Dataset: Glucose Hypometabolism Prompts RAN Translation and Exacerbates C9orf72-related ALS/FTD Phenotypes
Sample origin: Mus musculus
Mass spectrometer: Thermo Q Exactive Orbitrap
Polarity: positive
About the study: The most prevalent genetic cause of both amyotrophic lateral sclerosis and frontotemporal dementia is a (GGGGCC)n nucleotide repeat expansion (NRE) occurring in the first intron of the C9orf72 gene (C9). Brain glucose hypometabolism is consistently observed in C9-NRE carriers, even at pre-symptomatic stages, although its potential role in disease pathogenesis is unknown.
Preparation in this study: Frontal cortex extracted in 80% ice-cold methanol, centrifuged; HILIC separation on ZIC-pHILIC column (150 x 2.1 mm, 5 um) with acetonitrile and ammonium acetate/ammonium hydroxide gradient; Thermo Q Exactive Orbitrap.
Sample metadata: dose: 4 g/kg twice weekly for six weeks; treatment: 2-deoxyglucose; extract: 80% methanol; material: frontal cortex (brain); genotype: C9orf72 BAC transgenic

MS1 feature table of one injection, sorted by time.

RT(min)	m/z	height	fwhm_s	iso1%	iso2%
6.89	89.071	4.5e4	6	-	-
6.89	371.149	4.5e4	6	-	-
6.89	138.127	4.0e4	10	-	-
6.89	292.065	3.9e4	11	-	-
6.91	162.075	2.4e5	7	-	-
6.91	208.153	1.3e5	16	-	-
6.91	408.081	9.4e4	10	-	-
6.91	217.117	7.3e4	7	-	-
6.91	144.065	7.1e4	17	-	-
6.91	190.106	5.9e4	7	-	-
6.91	370.170	5.8e4	6	-	-
6.91	499.138	5.7e4	5	-	-
6.91	212.102	5.2e4	5	-	-
6.91	140.070	5.2e4	19	-	-
6.91	610.181	5.1e4	9	-	-
6.91	372.149	4.9e4	5	-	-
6.91	354.076	4.3e4	5	-	-
6.91	300.119	4.2e4	10	-	-
6.91	292.038	4.2e4	5	-	-
6.91	400.180	3.9e4	5	-	-
6.93	137.039	1.9e5	10	-	-
6.93	134.026	1.5e5	11	-	-
6.93	177.136	8.5e4	11	-	-
6.93	581.130	7.5e4	7	-	-
6.93	186.185	4.9e4	12	-	-
6.93	663.121	4.7e4	6	-	-
6.93	143.117	3.9e4	12	-	-
6.93	119.035	3.0e4	7	-	-
6.95	235.164	2.2e5	7	-	-
6.95	242.099	1.6e5	11	-	-
6.95	215.138	1.3e5	12	-	-
6.95	288.190	8.8e4	9	-	-
6.95	225.071	6.5e4	20	-	-
6.95	196.096	6.5e4	10	-	-
6.95	132.076	5.5e4	21	-	-
6.95	274.142	5.4e4	21	-	-
6.95	265.176	5.1e4	11	-	-
6.95	373.060	4.6e4	11	-	-
6.95	240.065	4.2e4	7	-	-
6.95	191.164	4.0e4	7	-	-
6.97	119.083	2.9e5	9	-	-
6.97	115.086	1.5e5	20	-	-
6.97	218.138	1.1e5	11	-	-
6.97	125.107	6.9e4	15	-	-
6.97	212.148	6.4e4	32	-	-
6.97	208.074	4.9e4	10	-	-
6.99	138.042	4.3e5	15	-	-
6.99	118.093	1.4e5	11	-	-
6.99	73.039	8.5e4	7	-	-
6.99	160.061	5.4e4	7	-	-
6.99	228.231	4.3e4	13	-	-
7.01	575.122	2.3e5	11	31	-
7.01	270.084	1.9e5	13	-	-
7.01	179.136	8.1e4	12	-	-
7.01	175.071	5.8e4	12	-	-
7.01	480.173	5.6e4	10	-	-
7.01	169.096	5.1e4	13	-	-
7.01	106.045	4.6e4	15	-	-
7.03	245.148	2.1e5	11	-	-
7.03	137.052	1.9e5	5	-	-
7.03	567.134	1.2e5	7	-	-
7.03	272.132	1.0e5	10	-	-
7.03	502.155	7.2e4	8	-	-
7.03	247.095	6.6e4	7	-	-
7.03	571.161	5.0e4	13	-	-
7.05	174.123	2.3e5	13	-	-
7.05	554.164	1.2e5	8	49	-
7.05	209.128	5.8e4	10	-	-
7.05	207.158	5.4e4	20	-	-
7.05	307.120	5.0e4	19	-	-
7.07	155.042	2.5e5	10	-	-
7.07	108.080	1.8e5	24	-	-
7.07	412.135	1.4e5	10	-	-
7.07	133.056	6.8e4	7	-	-
7.07	690.179	6.4e4	6	-	-
7.09	155.044	3.9e5	18	-	-
7.09	488.132	3.2e5	7	31	-
7.09	133.064	2.8e5	19	-	-
7.09	133.062	1.7e5	17	-	-
7.09	622.172	1.1e5	10	60	-
7.09	165.113	6.6e4	17	-	-
7.11	354.092	4.6e5	10	31	-
7.11	486.156	1.5e5	7	-	-
7.11	206.160	1.3e5	20	-	-
7.11	344.128	1.1e5	7	-	-
7.11	556.139	1.0e5	5	-	-
7.11	279.095	9.5e4	7	-	-
7.11	264.165	7.7e4	5	-	-
7.11	251.184	7.3e4	5	-	-
7.11	291.060	5.3e4	8	-	-
7.13	278.096	4.8e5	8	21	-
7.13	286.586	4.5e5	10	18	-
7.13	220.064	3.3e5	8	-	-
7.13	234.155	1.1e5	8	-	-
7.13	90.069	1.0e5	8	-	-
7.13	164.143	7.3e4	47	-	-
7.13	276.120	3.4e4	7	-	-
7.15	272.065	4.3e5	20	-	-
7.15	284.109	1.7e5	7	-	-
7.15	325.596	1.6e5	8	-	-
7.15	90.069	1.2e5	7	-	-
7.15	146.164	1.1e5	24	-	-
7.15	229.090	9.0e4	13	-	-
7.15	391.628	8.6e4	8	-	-
7.15	103.063	8.6e4	8	-	-
7.15	254.093	8.5e4	7	-	-
7.15	152.546	7.8e4	7	-	-
7.15	337.106	6.9e4	6	-	-
7.15	287.138	4.0e4	10	-	-
7.17	231.039	4.1e5	22	-	-
7.17	133.065	3.6e5	17	-	-
7.17	268.111	3.1e5	13	-	-
7.17	133.080	3.0e5	8	-	-
7.17	181.039	2.8e5	11	-	-
7.17	172.024	2.6e5	14	-	-
7.17	91.063	2.3e5	13	-	-
7.17	246.130	2.2e5	11	-	-
7.17	139.017	1.9e5	18	-	-
7.17	211.087	1.3e5	7	-	-
7.17	200.045	1.2e5	14	-	-
7.17	249.600	1.1e5	7	-	-
7.17	203.066	1.1e5	7	-	-
7.17	260.092	3.8e4	10	-	-
7.17	71.778	3.2e4	17	-	-
7.19	257.096	3.8e5	22	-	-
7.19	301.090	3.1e5	6	-	-
7.19	266.132	1.8e5	12	-	-
7.19	213.130	1.4e5	19	-	-
7.19	212.069	1.4e5	10	-	-
7.19	145.055	1.3e5	8	-	-
7.19	205.039	9.4e4	6	-	-
7.19	258.090	7.5e4	10	-	-
7.19	366.078	4.6e4	10	-	-
7.21	180.044	2.3e5	12	-	-
7.21	234.076	2.3e5	17	-	-
7.21	133.087	1.7e5	5	-	-
7.21	347.126	1.6e5	17	-	-
7.21	272.593	1.4e5	7	-	-
7.21	358.116	1.3e5	5	-	-
7.21	215.062	1.3e5	18	-	-
7.21	133.057	1.3e5	12	-	-
7.21	303.082	1.2e5	11	-	-
7.21	233.584	9.6e4	6	-	-
7.21	339.059	8.6e4	10	-	-
7.21	367.122	6.7e4	8	-	-
7.21	338.071	5.8e4	11	-	-
7.23	155.065	2.5e5	17	-	-
7.23	127.086	2.3e5	16	-	-
7.23	344.158	1.9e5	17	-	-
7.23	139.079	1.8e5	39	-	-
7.23	290.109	1.6e5	7	-	-
7.23	216.088	1.5e5	7	-	-
7.23	167.050	1.4e5	6	-	-
7.23	176.127	1.1e5	13	-	-
7.23	231.050	9.1e4	13	-	-
7.23	453.143	7.1e4	7	-	-
7.23	227.138	6.3e4	32	-	-
7.23	178.129	6.2e4	19	-	-
7.23	256.088	6.1e4	8	-	-
7.25	130.049	3.0e5	15	-	-
7.25	294.139	1.4e5	9	-	-
7.25	239.082	1.4e5	7	-	-
7.25	155.067	1.4e5	17	-	-
7.25	296.109	1.2e5	10	-	-
7.25	730.164	1.1e5	10	-	-
7.25	385.024	1.1e5	9	-	-
7.25	225.093	1.1e5	9	-	-
7.25	349.167	9.3e4	11	-	-
7.25	390.135	5.8e4	14	-	-
7.25	165.112	5.0e4	7	-	-
7.25	371.149	4.7e4	11	-	-
7.27	248.087	1.6e5	7	-	-
7.27	192.128	8.7e4	25	-	-
7.27	145.049	8.6e4	11	-	-
7.27	305.114	8.4e4	6	-	-
7.27	84.044	6.5e4	28	-	-
7.27	130.122	5.9e4	34	-	-
7.27	273.069	5.8e4	22	-	-
7.27	85.039	4.9e4	7	-	-
7.29	295.146	8.1e4	11	-	-
7.29	178.085	6.1e4	16	-	-
7.29	267.055	5.4e4	7	-	-
7.29	333.063	5.0e4	7	-	-
7.29	200.034	4.4e4	29	-	-
7.29	115.122	3.7e4	26	-	-
7.31	135.091	1.5e5	25	-	-
7.31	157.071	8.5e4	10	-	-
7.31	177.035	6.8e4	12	-	-
7.31	445.106	3.9e4	11	-	-
7.33	116.045	4.4e5	18	-	-
7.33	217.103	4.3e5	20	9	-
7.33	347.138	1.5e5	9	-	-
7.33	186.061	1.1e5	14	-	-
7.33	300.114	9.5e4	15	-	-
7.33	196.107	7.6e4	10	-	-
7.33	393.113	6.9e4	9	-	-
7.33	146.069	5.9e4	15	-	-
7.33	222.129	4.3e4	10	-	-
7.33	230.139	4.3e4	53	-	-
7.33	275.159	3.9e4	7	-	-
7.33	147.055	3.8e4	24	-	-
7.33	144.076	3.7e4	7	-	-
7.35	315.091	4.0e5	17	7	10
7.35	164.106	3.5e5	19	15	-
7.35	221.135	9.7e4	10	-	-
7.35	216.078	9.4e4	30	-	-
7.35	170.081	7.2e4	15	-	-
7.35	322.185	6.3e4	21	-	-
7.35	174.112	5.7e4	25	-	-
7.35	203.036	5.5e4	10	-	-
7.35	507.167	5.3e4	11	-	-
7.35	186.184	4.8e4	30	-	-
7.35	137.065	4.5e4	31	-	-
7.35	125.090	4.3e4	21	-	-
7.35	117.003	3.6e4	10	-	-
7.35	259.100	3.5e4	9	-	-
7.35	131.118	3.5e4	27	-	-
7.35	234.132	3.3e4	58	-	-
7.35	261.049	3.2e4	7	-	-
7.38	217.096	1.2e5	15	-	-
7.38	241.060	3.5e4	21	-	-
7.40	575.246	1.2e5	15	-	-
7.40	271.144	1.1e5	22	-	-
7.40	236.134	6.3e4	16	-	-
7.40	226.143	5.5e4	14	-	-
7.40	172.169	5.4e4	41	-	-
7.40	553.264	4.7e4	11	-	-
7.40	488.222	4.6e4	10	-	-
7.40	208.990	3.3e4	24	-	-
7.42	90.091	3.7e5	15	-	-
7.42	174.098	2.1e5	16	-	-
7.42	335.188	1.1e5	14	-	-
7.42	313.042	7.6e4	16	-	-
7.42	123.091	7.2e4	34	-	-
7.42	271.073	6.4e4	49	-	-
7.42	173.091	6.1e4	27	-	-
7.42	316.222	6.0e4	11	-	-
7.42	99.055	5.1e4	25	-	-
7.42	139.122	5.1e4	23	-	-
7.42	213.159	3.9e4	14	-	-
7.42	89.071	3.4e4	16	-	-
7.42	216.160	3.3e4	23	-	-
7.42	186.112	3.3e4	20	-	-
7.42	348.168	3.1e4	11	-	-
7.44	365.126	1.3e5	14	18	-
7.44	278.132	9.0e4	14	-	-
7.44	166.051	6.5e4	30	-	-
7.44	304.174	4.2e4	20	-	-
7.44	186.148	3.3e4	15	-	-
7.46	300.121	3.0e5	17	12	-
7.46	258.107	1.8e5	14	-	-
7.46	126.066	1.1e5	18	-	-
7.46	88.112	8.2e4	27	-	-
7.46	144.080	7.1e4	25	-	-
7.46	375.103	6.7e4	13	-	-
7.46	118.065	4.5e4	23	-	-
7.46	265.176	3.1e4	14	-	-
7.46	156.076	3.1e4	20	-	-
7.48	204.086	8.5e4	23	-	-
7.48	222.096	7.5e4	24	-	-
7.48	167.081	7.0e4	66	-	-
7.48	428.148	4.8e4	10	-	-
7.48	162.008	4.3e4	18	-	-
7.48	510.205	4.2e4	18	-	-
7.48	177.098	4.1e4	13	-	-
7.48	520.220	3.3e4	6	-	-
7.50	376.156	4.1e5	13	10	-
7.50	398.138	3.2e5	11	12	-
7.50	199.079	2.7e5	11	-	-
7.50	330.162	2.0e5	15	14	-
7.50	194.102	1.2e5	15	-	-
7.50	204.133	9.6e4	15	-	-
7.50	146.060	8.9e4	14	-	-
7.50	245.089	6.5e4	11	-	-
7.50	124.039	6.0e4	29	-	-
7.50	129.065	5.4e4	51	-	-
7.50	104.992	5.3e4	26	-	-
7.50	159.091	4.8e4	16	-	-
7.50	176.091	4.4e4	15	-	-
7.50	153.077	3.5e4	20	-	-
7.50	158.012	3.0e4	26	-	-
7.52	302.144	3.8e5	13	11	-
7.52	222.004	1.3e5	23	-	-
7.52	282.047	7.7e4	11	-	-
7.52	136.086	5.7e4	15	-	-
7.52	337.160	4.9e4	13	-	-
7.52	249.060	4.1e4	8	-	-
7.52	97.039	3.5e4	37	-	-
7.52	348.065	3.5e4	10	-	-
7.52	113.047	3.4e4	11	-	-
7.52	231.169	3.0e4	9	-	-
7.52	239.138	3.0e4	26	-	-
7.54	367.142	3.7e5	15	17	-
7.54	158.080	1.2e5	11	-	-
7.54	150.051	9.1e4	13	-	-
7.54	125.107	6.3e4	34	-	-
7.54	137.107	5.6e4	31	-	-
7.54	127.050	4.7e4	26	-	-
7.54	217.117	4.6e4	19	-	-
7.54	153.066	4.2e4	30	-	-
7.54	450.158	4.0e4	6	-	-
7.54	171.091	3.3e4	20	-	-
7.54	140.070	3.1e4	29	-	-
7.56	104.052	2.6e5	13	-	-
7.56	208.063	9.6e4	11	-	-
7.56	329.128	8.4e4	15	-	-
7.56	128.953	7.3e4	14	-	-
7.56	230.185	5.9e4	11	-	-
7.56	194.021	5.9e4	6	-	-
7.56	117.065	5.1e4	20	-	-
7.56	246.078	5.0e4	14	-	-
7.56	151.055	4.3e4	13	-	-
7.56	162.112	4.2e4	23	-	-
7.56	268.138	4.0e4	14	-	-
7.56	357.150	3.2e4	9	-	-
7.56	146.018	3.0e4	25	-	-
7.59	188.127	1.4e5	15	-	-
7.59	151.057	8.8e4	11	-	-
7.59	270.147	7.6e4	10	-	-
7.59	114.055	6.1e4	25	-	-
7.59	146.117	5.9e4	19	-	-
7.59	309.137	5.2e4	22	-	-
7.59	109.076	5.1e4	24	-	-
7.59	173.078	4.6e4	20	-	-
7.59	229.117	3.7e4	24	-	-
7.61	145.133	5.2e4	32	-	-
7.61	307.146	4.5e4	18	-	-
7.61	132.065	4.3e4	20	-	-
7.61	289.052	3.2e4	5	-	-
7.63	286.104	2.3e5	11	-	-
7.63	385.254	8.5e4	15	-	-
7.63	165.102	4.8e4	18	-	-
7.63	340.144	4.5e4	9	-	-
7.63	174.148	4.2e4	50	-	-
7.63	175.107	3.9e4	16	-	-
7.63	189.123	3.3e4	10	-	-
7.65	329.620	1.7e5	10	-	-
7.65	211.112	1.5e5	9	-	-
7.65	448.188	1.4e5	7	-	-
7.65	224.112	1.1e5	13	-	-
7.65	289.205	6.3e4	6	-	-
7.65	191.084	6.0e4	11	-	-
7.65	385.073	5.9e4	7	-	-
7.65	195.112	4.6e4	41	-	-
7.65	210.112	4.3e4	17	-	-
7.65	437.052	3.8e4	6	-	-
7.65	233.914	3.5e4	19	-	-
7.65	96.063	3.5e4	47	-	-
7.67	371.149	3.4e5	24	-	-
7.67	227.107	6.0e4	7	-	-
7.67	131.081	5.9e4	25	-	-
7.67	139.086	5.7e4	20	-	-
7.67	318.162	5.6e4	11	-	-
7.67	106.045	3.9e4	25	-	-
7.67	268.164	3.8e4	9	-	-
7.67	154.086	3.6e4	36	-	-
7.67	537.163	3.4e4	18	-	-
7.69	262.175	2.2e5	11	-	-
7.69	168.065	1.5e5	23	-	-
7.69	283.139	1.4e5	11	-	-
7.69	172.115	1.0e5	37	-	-
7.69	289.135	7.6e4	38	-	-
7.69	208.132	7.3e4	36	-	-
7.69	153.102	6.4e4	36	-	-
7.69	575.245	5.3e4	6	-	-
7.69	256.128	3.8e4	12	-	-
7.69	85.039	3.6e4	16	-	-
7.69	392.285	3.4e4	7	-	-
7.69	589.169	3.2e4	5	-	-
7.71	288.202	4.3e5	18	-	-
7.71	227.100	3.1e5	24	-	-
7.71	438.172	2.6e5	30	21	-
7.71	227.050	8.4e4	9	-	-
7.71	203.102	8.1e4	9	-	-
7.71	181.096	7.5e4	20	-	-
7.71	150.077	6.8e4	13	-	-
7.71	164.081	4.3e4	20	-	-
7.73	231.133	2.7e5	13	-	-
7.73	148.060	1.4e5	16	-	-
7.73	326.626	1.2e5	16	-	-
7.73	264.153	8.8e4	16	-	-
7.73	632.270	8.6e4	5	-	-
7.73	196.096	7.0e4	12	-	-
7.73	296.109	7.0e4	16	-	-
7.73	169.079	6.7e4	38	-	-
7.73	246.060	6.2e4	14	-	-
7.73	122.547	5.8e4	14	-	-
7.73	508.170	5.5e4	9	-	-
7.73	228.077	5.4e4	18	-	-
7.73	375.208	5.3e4	7	-	-
7.73	157.133	5.1e4	31	-	-
7.73	152.056	4.6e4	10	-	-
7.75	227.070	2.7e5	25	-	-
7.75	129.102	1.2e5	13	-	-
7.75	148.042	1.1e5	16	-	-
7.75	174.127	9.2e4	36	-	-
7.77	613.296	1.6e5	11	-	-
7.77	278.192	1.0e5	13	-	-
7.77	635.277	8.7e4	18	-	-
7.77	398.157	8.5e4	5	-	-
